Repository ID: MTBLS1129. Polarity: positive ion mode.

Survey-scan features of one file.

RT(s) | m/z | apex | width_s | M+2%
3 | 237.077 | 4.0e3 | 2 | -
4 | 232.930 | 6.5e3 | 8 | -
5 | 230.893 | 3.3e3 | 7 | -
6 | 239.966 | 4.0e3 | 8 | -
7 | 216.086 | 3.6e3 | 3 | -
8 | 230.889 | 3.6e3 | 8 | -
9 | 126.990 | 4.2e3 | 10 | -
9 | 271.920 | 3.7e3 | 4 | -
9 | 220.169 | 4.5e3 | 3 | -
11 | 241.979 | 3.5e3 | 6 | -
11 | 130.016 | 3.5e3 | 3 | -
12 | 216.089 | 3.4e3 | 8 | -
13 | 231.907 | 5.0e3 | 5 | -
13 | 218.974 | 4.8e3 | 8 | -
13 | 239.969 | 4.3e3 | 4 | -
13 | 236.999 | 4.0e3 | 6 | -
13 | 274.968 | 3.7e3 | 9 | -
13 | 129.978 | 3.7e3 | 3 | -
13 | 216.086 | 3.3e3 | 7 | -
14 | 255.010 | 3.4e3 | 8 | -
15 | 232.927 | 6.6e3 | 7 | -
15 | 231.910 | 5.1e3 | 3 | -
15 | 339.071 | 3.3e3 | 11 | -
15 | 274.965 | 3.6e3 | 2 | -
16 | 230.893 | 3.6e3 | 4 | -
16 | 139.988 | 1.9e4 | 2 | -
16 | 98.961 | 4.8e3 | 2 | -
16 | 271.920 | 4.6e3 | 4 | -
16 | 145.000 | 3.6e3 | 4 | -
16 | 259.143 | 1.7e4 | 1 | -
16 | 307.145 | 9.4e3 | 1 | -
16 | 301.115 | 8.5e3 | 1 | -
16 | 322.141 | 7.3e3 | 2 | -
16 | 303.113 | 6.0e3 | 2 | -
16 | 261.137 | 5.6e3 | 2 | -
16 | 299.115 | 5.6e3 | 1 | -
16 | 293.122 | 4.1e3 | 3 | -
16 | 271.916 | 4.1e3 | 3 | -
16 | 279.910 | 3.9e3 | 14 | -
16 | 267.146 | 1.0e4 | 2 | -
17 | 273.955 | 1.5e4 | 7 | -
17 | 289.491 | 6.5e3 | 2 | -
17 | 185.022 | 6.4e3 | 1 | -
17 | 313.169 | 4.7e3 | 2 | -
18 | 369.684 | 1.2e4 | 2 | -
18 | 246.794 | 7.0e3 | 2 | -
18 | 319.160 | 4.6e3 | 3 | -
18 | 207.105 | 3.7e3 | 1 | -
18 | 257.979 | 2.2e4 | 2 | -
18 | 245.234 | 1.8e4 | 2 | -
18 | 126.998 | 8.1e3 | 1 | -
18 | 216.950 | 6.8e3 | 2 | -
18 | 274.968 | 6.7e3 | 2 | -
18 | 275.987 | 4.0e3 | 2 | -
18 | 177.570 | 3.5e3 | 2 | -
18 | 169.045 | 1.9e4 | 1 | -
18 | 239.969 | 1.9e4 | 2 | -
18 | 198.940 | 1.6e4 | 2 | -
18 | 146.029 | 1.5e4 | 2 | -
18 | 262.010 | 1.0e4 | 1 | -
18 | 168.566 | 8.4e3 | 2 | -
18 | 323.093 | 8.0e3 | 2 | -
18 | 300.077 | 6.9e3 | 1 | -
18 | 341.103 | 6.2e3 | 2 | -
18 | 239.139 | 5.7e3 | 1 | -
18 | 159.560 | 5.3e3 | 2 | -
18 | 73.531 | 5.3e3 | 2 | -
18 | 222.153 | 5.3e3 | 2 | -
18 | 202.634 | 4.9e3 | 2 | -
18 | 216.634 | 4.5e3 | 1 | -
18 | 200.974 | 4.4e3 | 1 | -
18 | 282.064 | 3.4e3 | 2 | -
18 | 83.014 | 3.3e3 | 2 | -
18 | 171.043 | 3.3e3 | 2 | -
19 | 126.102 | 2.2e4 | 2 | -
19 | 224.989 | 1.6e4 | 1 | -
19 | 204.135 | 7.0e3 | 1 | -
19 | 342.102 | 5.7e3 | 1 | -
19 | 258.146 | 5.7e3 | 1 | -
19 | 317.054 | 4.6e3 | 1 | -
19 | 372.265 | 3.9e3 | 2 | -
19 | 298.188 | 4.9e3 | 2 | -
19 | 276.157 | 3.4e3 | 2 | -
19 | 304.897 | 2.1e4 | 1 | -
19 | 436.949 | 1.8e4 | 1 | -
19 | 389.021 | 1.5e4 | 1 | -
19 | 169.096 | 1.4e4 | 1 | -
19 | 556.947 | 1.3e4 | 1 | -
19 | 472.983 | 8.9e3 | 1 | -
19 | 503.242 | 6.3e3 | 2 | -
20 | 188.176 | 1.8e4 | 2 | -
20 | 189.161 | 1.7e4 | 2 | -
20 | 562.968 | 1.6e4 | 1 | -
20 | 475.079 | 1.6e4 | 1 | -
20 | 376.975 | 1.6e4 | 1 | -
20 | 494.980 | 1.5e4 | 1 | -
20 | 391.117 | 1.0e4 | 1 | -
20 | 662.905 | 9.2e3 | 1 | -
20 | 472.822 | 9.1e3 | 1 | -
20 | 456.847 | 8.9e3 | 1 | -
20 | 519.217 | 7.2e3 | 2 | -
20 | 338.846 | 6.6e3 | 1 | -
20 | 327.056 | 5.9e3 | 1 | -
20 | 512.953 | 5.8e3 | 1 | -
20 | 200.041 | 5.5e3 | 2 | -
20 | 388.858 | 4.1e3 | 1 | -
20 | 252.884 | 3.7e3 | 2 | -
20 | 608.797 | 3.5e3 | 1 | -
20 | 390.951 | 2.1e4 | 1 | -
20 | 428.824 | 2.1e4 | 1 | -
20 | 387.009 | 2.0e4 | 1 | -
20 | 402.982 | 1.9e4 | 1 | -
20 | 124.922 | 1.8e4 | 1 | -
20 | 462.866 | 1.8e4 | 1 | -
20 | 219.083 | 1.7e4 | 1 | -
20 | 630.790 | 1.6e4 | 1 | -
20 | 662.738 | 1.6e4 | 1 | -
20 | 546.828 | 1.5e4 | 1 | -
20 | 444.798 | 1.4e4 | 1 | -
20 | 594.749 | 1.3e4 | 1 | -
20 | 730.729 | 1.3e4 | 1 | -
20 | 528.762 | 1.2e4 | 1 | -
20 | 714.753 | 1.2e4 | 1 | -
20 | 260.899 | 1.0e4 | 1 | -
20 | 612.888 | 8.9e3 | 1 | -
20 | 319.021 | 8.3e3 | 1 | -
20 | 367.965 | 7.9e3 | 1 | -
20 | 171.149 | 7.4e3 | 3 | -
20 | 326.889 | 6.7e3 | 1 | -
20 | 371.033 | 5.7e3 | 1 | -
20 | 392.949 | 5.5e3 | 2 | -
20 | 106.950 | 4.3e3 | 1 | -
20 | 530.857 | 4.3e3 | 1 | -
20 | 624.928 | 3.8e3 | 2 | -
20 | 308.986 | 3.7e3 | 1 | -
20 | 197.101 | 7.5e3 | 2 | -
20 | 179.092 | 5.3e3 | 2 | -
21 | 291.977 | 1.2e4 | 1 | -
21 | 214.851 | 8.0e3 | 1 | -
21 | 156.885 | 4.1e3 | 2 | -
21 | 217.937 | 1.2e4 | 2 | -
21 | 203.933 | 1.1e4 | 2 | -
21 | 180.904 | 7.3e3 | 2 | -
21 | 348.934 | 2.2e4 | 2 | -
21 | 399.148 | 1.9e4 | 1 | -
21 | 137.071 | 1.7e4 | 2 | -
21 | 185.959 | 1.6e4 | 2 | -
21 | 169.985 | 9.9e3 | 1 | -
21 | 495.932 | 8.8e3 | 1 | -
21 | 162.955 | 8.6e3 | 2 | -
21 | 514.339 | 8.5e3 | 1 | -
21 | 385.004 | 7.4e3 | 1 | -
21 | 321.894 | 7.3e3 | 2 | -
21 | 157.108 | 7.0e3 | 2 | -
21 | 305.920 | 5.7e3 | 1 | -
21 | 350.931 | 5.1e3 | 1 | -
21 | 468.895 | 4.5e3 | 1 | -
21 | 151.049 | 4.3e3 | 1 | -
21 | 353.055 | 4.2e3 | 1 | -
21 | 441.853 | 4.1e3 | 2 | -
21 | 337.176 | 3.4e3 | 1 | -
21 | 170.093 | 3.3e3 | 3 | -
22 | 320.977 | 9.6e3 | 2 | -
22 | 336.951 | 9.5e3 | 2 | -
22 | 124.999 | 7.3e3 | 1 | -
22 | 483.950 | 6.5e3 | 1 | -
22 | 430.014 | 6.3e3 | 1 | -
22 | 533.261 | 5.6e3 | 1 | -
22 | 221.187 | 5.0e3 | 2 | -
22 | 333.183 | 4.8e3 | 2 | -
22 | 373.031 | 4.7e3 | 1 | -
22 | 346.209 | 4.6e3 | 2 | -
22 | 301.188 | 4.0e3 | 2 | -
22 | 305.000 | 3.8e3 | 1 | -
22 | 402.967 | 3.3e3 | 1 | -
22 | 159.076 | 2.0e4 | 1 | -
22 | 102.055 | 1.0e4 | 1 | -
22 | 126.021 | 1.0e4 | 2 | -
22 | 417.248 | 9.5e3 | 1 | -
22 | 381.282 | 7.2e3 | 1 | -
22 | 549.056 | 7.2e3 | 2 | -
22 | 270.067 | 4.3e3 | 2 | -
22 | 335.076 | 3.7e3 | 2 | -
22 | 533.084 | 3.4e3 | 2 | -
22 | 284.081 | 1.2e4 | 2 | -
22 | 324.056 | 7.7e3 | 2 | -
22 | 501.041 | 7.0e3 | 1 | -
22 | 340.022 | 6.7e3 | 2 | -
22 | 310.116 | 4.0e3 | 2 | -
22 | 746.222 | 3.6e3 | 2 | -
22 | 381.964 | 3.4e3 | 2 | -
22 | 214.090 | 1.9e4 | 2 | -
22 | 114.065 | 1.9e4 | 2 | -
22 | 261.104 | 1.2e4 | 2 | -
22 | 292.112 | 1.2e4 | 2 | -
22 | 129.065 | 1.2e4 | 2 | -
22 | 262.103 | 8.6e3 | 2 | -
22 | 300.060 | 7.9e3 | 3 | -
22 | 663.096 | 7.4e3 | 2 | -
22 | 594.230 | 4.7e3 | 1 | -
22 | 679.071 | 4.4e3 | 1 | -
22 | 652.237 | 3.9e3 | 2 | -
22 | 624.241 | 3.3e3 | 1 | -
23 | 427.311 | 1.9e4 | 2 | -
23 | 487.035 | 1.7e4 | 1 | -
23 | 641.105 | 1.3e4 | 2 | -
23 | 503.008 | 1.1e4 | 2 | -
23 | 138.055 | 9.6e3 | 2 | -
23 | 332.096 | 8.0e3 | 2 | -
23 | 352.065 | 7.2e3 | 2 | -
23 | 563.022 | 6.1e3 | 2 | -
23 | 471.063 | 4.5e3 | 2 | -
23 | 584.165 | 3.6e3 | 2 | -
23 | 329.194 | 1.1e4 | 2 | -
23 | 479.055 | 7.7e3 | 3 | -
23 | 102.091 | 6.5e3 | 1 | -
23 | 228.978 | 5.8e3 | 3 | -
23 | 260.172 | 5.7e3 | 2 | -
23 | 205.082 | 5.5e3 | 1 | -
23 | 661.325 | 5.1e3 | 2 | -
23 | 391.150 | 5.1e3 | 2 | -
23 | 471.333 | 4.5e3 | 2 | -
23 | 803.158 | 4.1e3 | 2 | -
23 | 549.256 | 3.7e3 | 2 | -
23 | 851.272 | 2.1e4 | 2 | -
23 | 345.215 | 1.8e4 | 2 | -
23 | 369.253 | 1.5e4 | 2 | -
23 | 546.302 | 1.3e4 | 2 | -
23 | 244.168 | 1.2e4 | 3 | -
23 | 274.093 | 9.4e3 | 3 | -
23 | 344.087 | 8.3e3 | 3 | -
23 | 333.140 | 7.7e3 | 2 | -
23 | 317.196 | 7.2e3 | 2 | -
23 | 488.264 | 6.3e3 | 2 | -
23 | 314.081 | 6.2e3 | 2 | -
23 | 461.272 | 5.6e3 | 2 | -
23 | 402.021 | 5.3e3 | 2 | -
23 | 431.240 | 4.6e3 | 3 | -
23 | 474.269 | 4.5e3 | 2 | -
23 | 357.250 | 4.3e3 | 3 | -
23 | 504.280 | 4.2e3 | 2 | -
23 | 403.092 | 4.1e3 | 2 | -
23 | 627.390 | 3.6e3 | 2 | -
23 | 534.265 | 3.5e3 | 3 | -
23 | 462.234 | 3.4e3 | 1 | -
23 | 201.089 | 3.4e3 | 2 | -
23 | 293.180 | 3.3e3 | 2 | -
23 | 403.237 | 3.2e3 | 2 | -
24 | 272.173 | 2.1e4 | 2 | -
24 | 362.017 | 2.1e4 | 2 | -
24 | 542.372 | 2.0e4 | 2 | -
24 | 188.128 | 1.9e4 | 2 | -
24 | 386.243 | 1.9e4 | 2 | -
24 | 343.211 | 1.9e4 | 2 | -
24 | 364.067 | 1.9e4 | 2 | -
24 | 246.093 | 1.9e4 | 2 | -
24 | 136.062 | 1.7e4 | 2 | -
24 | 324.061 | 1.7e4 | 2 | -
24 | 416.237 | 1.7e4 | 1 | -
24 | 176.124 | 1.5e4 | 3 | -
24 | 499.123 | 1.5e4 | 1 | -
24 | 263.018 | 1.5e4 | 3 | -
24 | 152.056 | 1.4e4 | 2 | -
24 | 277.103 | 1.3e4 | 2 | -
24 | 327.069 | 1.3e4 | 2 | -
24 | 346.042 | 1.3e4 | 2 | -
24 | 276.120 | 1.2e4 | 2 | -
24 | 360.226 | 1.2e4 | 1 | -
24 | 541.302 | 1.1e4 | 2 | -
24 | 304.162 | 1.1e4 | 2 | -
24 | 560.285 | 9.6e3 | 1 | -
24 | 137.045 | 9.4e3 | 2 | -
24 | 306.134 | 9.3e3 | 2 | -
24 | 238.039 | 9.3e3 | 2 | -
24 | 432.242 | 8.8e3 | 1 | -
24 | 194.048 | 8.6e3 | 2 | -
24 | 375.222 | 8.0e3 | 2 | -
24 | 315.204 | 7.6e3 | 3 | -
24 | 483.296 | 7.6e3 | 2 | -
24 | 430.243 | 7.3e3 | 2 | -
24 | 363.005 | 6.8e3 | 2 | -
24 | 373.222 | 6.8e3 | 1 | -
24 | 347.027 | 6.5e3 | 2 | -
24 | 402.241 | 6.5e3 | 2 | -
24 | 386.037 | 6.5e3 | 2 | -
24 | 530.300 | 6.1e3 | 2 | -
24 | 441.112 | 6.1e3 | 2 | -
24 | 388.228 | 6.0e3 | 2 | -
24 | 487.289 | 5.8e3 | 1 | -
24 | 331.209 | 5.5e3 | 2 | -
24 | 187.111 | 5.5e3 | 2 | -
24 | 596.181 | 5.2e3 | 2 | -
24 | 428.294 | 5.1e3 | 1 | -
24 | 385.129 | 4.7e3 | 3 | -
24 | 353.095 | 4.5e3 | 8 | -
24 | 585.354 | 4.1e3 | 2 | -
24 | 389.233 | 4.1e3 | 2 | -
24 | 484.122 | 3.5e3 | 2 | -
24 | 282.119 | 3.4e3 | 2 | -
24 | 384.000 | 3.3e3 | 3 | -
24 | 460.257 | 3.3e3 | 3 | -
24 | 537.074 | 3.2e3 | 2 | -
24 | 192.161 | 8.3e3 | 1 | -
24 | 271.158 | 7.9e3 | 3 | -
24 | 189.125 | 7.4e3 | 1 | -
24 | 515.152 | 7.2e3 | 2 | -
24 | 172.133 | 6.7e3 | 2 | -
24 | 271.690 | 5.9e3 | 2 | -
24 | 173.092 | 5.5e3 | 2 | -
24 | 434.121 | 5.3e3 | 2 | -
24 | 596.171 | 5.0e3 | 2 | -
24 | 234.908 | 4.0e3 | 2 | -
24 | 125.071 | 3.3e3 | 2 | -
24 | 405.213 | 2.1e4 | 2 | -
24 | 275.939 | 5.6e3 | 4 | -
24 | 145.050 | 5.5e3 | 2 | -
24 | 192.033 | 4.1e3 | 2 | -
24 | 311.968 | 3.5e3 | 6 | -
25 | 316.996 | 6.3e3 | 8 | -
25 | 223.965 | 4.7e3 | 8 | -
25 | 207.986 | 4.0e3 | 10 | -
25 | 254.011 | 3.4e3 | 3 | -
25 | 193.930 | 8.6e3 | 9 | -
25 | 296.067 | 6.8e3 | 4 | -
25 | 147.112 | 5.5e3 | 7 | -
26 | 270.952 | 9.5e3 | 3 | -
26 | 265.023 | 9.5e3 | 8 | -
26 | 292.199 | 6.4e3 | 5 | -
26 | 204.998 | 6.0e3 | 8 | -
26 | 130.525 | 3.7e3 | 8 | -
26 | 307.086 | 3.6e3 | 3 | -
27 | 161.980 | 7.9e3 | 9 | -
27 | 169.036 | 4.7e3 | 5 | -
27 | 179.991 | 4.3e3 | 9 | -
27 | 146.117 | 3.6e3 | 3 | -
27 | 218.151 | 4.5e3 | 8 | -
27 | 630.075 | 3.8e3 | 6 | -
27 | 195.969 | 1.8e4 | 9 | -
27 | 630.069 | 3.8e3 | 3 | -
27 | 442.964 | 3.3e3 | 7 | -
28 | 218.983 | 1.3e4 | 8 | -
28 | 646.045 | 1.1e4 | 5 | -
28 | 270.955 | 1.1e4 | 2 | -
28 | 172.976 | 6.5e3 | 6 | -
29 | 232.013 | 4.7e3 | 4 | -
29 | 112.007 | 3.4e3 | 5 | -
29 | 156.042 | 1.0e4 | 5 | -
30 | 309.094 | 3.5e3 | 4 | -
30 | 312.966 | 3.2e3 | 7 | -
30 | 128.951 | 1.4e4 | 8 | -
30 | 347.028 | 5.6e3 | 3 | -
30 | 159.968 | 5.4e3 | 5 | -
30 | 362.997 | 5.4e3 | 3 | -
31 | 146.028 | 4.9e3 | 5 | -
31 | 154.990 | 4.6e3 | 5 | -
31 | 123.040 | 3.8e3 | 7 | -
31 | 306.130 | 3.6e3 | 2 | -
31 | 110.008 | 1.7e4 | 7 | -
31 | 236.073 | 1.1e4 | 8 | -
31 | 167.013 | 4.5e3 | 7 | -
31 | 140.067 | 3.8e3 | 2 | -
31 | 182.985 | 3.2e3 | 6 | -
31 | 273.957 | 1.7e4 | 1 | -
31 | 88.022 | 1.0e4 | 1 | -
31 | 151.035 | 8.3e3 | 2 | -
31 | 280.094 | 4.1e3 | 10 | -
31 | 199.190 | 3.7e3 | 7 | -
32 | 160.133 | 1.3e4 | 2 | -
32 | 202.038 | 1.1e4 | 2 | -
32 | 277.103 | 8.6e3 | 2 | -
32 | 247.044 | 1.2e4 | 3 | -
32 | 334.120 | 6.6e3 | 3 | -
32 | 434.118 | 1.6e4 | 2 | -
32 | 189.123 | 1.4e4 | 1 | -
32 | 196.987 | 1.0e4 | 2 | -
32 | 851.260 | 9.0e3 | 2 | -
32 | 386.240 | 6.5e3 | 2 | -
32 | 273.653 | 5.8e3 | 1 | -
32 | 867.235 | 5.0e3 | 1 | -
32 | 210.018 | 4.2e3 | 1 | -
32 | 546.299 | 3.9e3 | 1 | -
32 | 360.222 | 3.9e3 | 2 | -
32 | 284.081 | 3.6e3 | 1 | -
32 | 161.011 | 3.3e3 | 3 | -
32 | 543.130 | 3.3e3 | 2 | -
33 | 324.058 | 2.1e4 | 2 | -
33 | 186.112 | 2.1e4 | 2 | -
33 | 596.170 | 1.6e4 | 2 | -
33 | 362.009 | 8.1e3 | 3 | -
33 | 304.158 | 7.5e3 | 2 | -
33 | 499.114 | 6.7e3 | 2 | -
33 | 427.092 | 6.3e3 | 3 | -
33 | 347.156 | 5.0e3 | 2 | -
33 | 368.994 | 4.7e3 | 2 | -
33 | 507.157 | 4.1e3 | 2 | -
33 | 373.217 | 3.8e3 | 2 | -
33 | 386.042 | 7.0e3 | 2 | -
33 | 499.121 | 6.6e3 | 3 | -
33 | 192.159 | 6.1e3 | 3 | -
33 | 387.005 | 4.5e3 | 3 | -
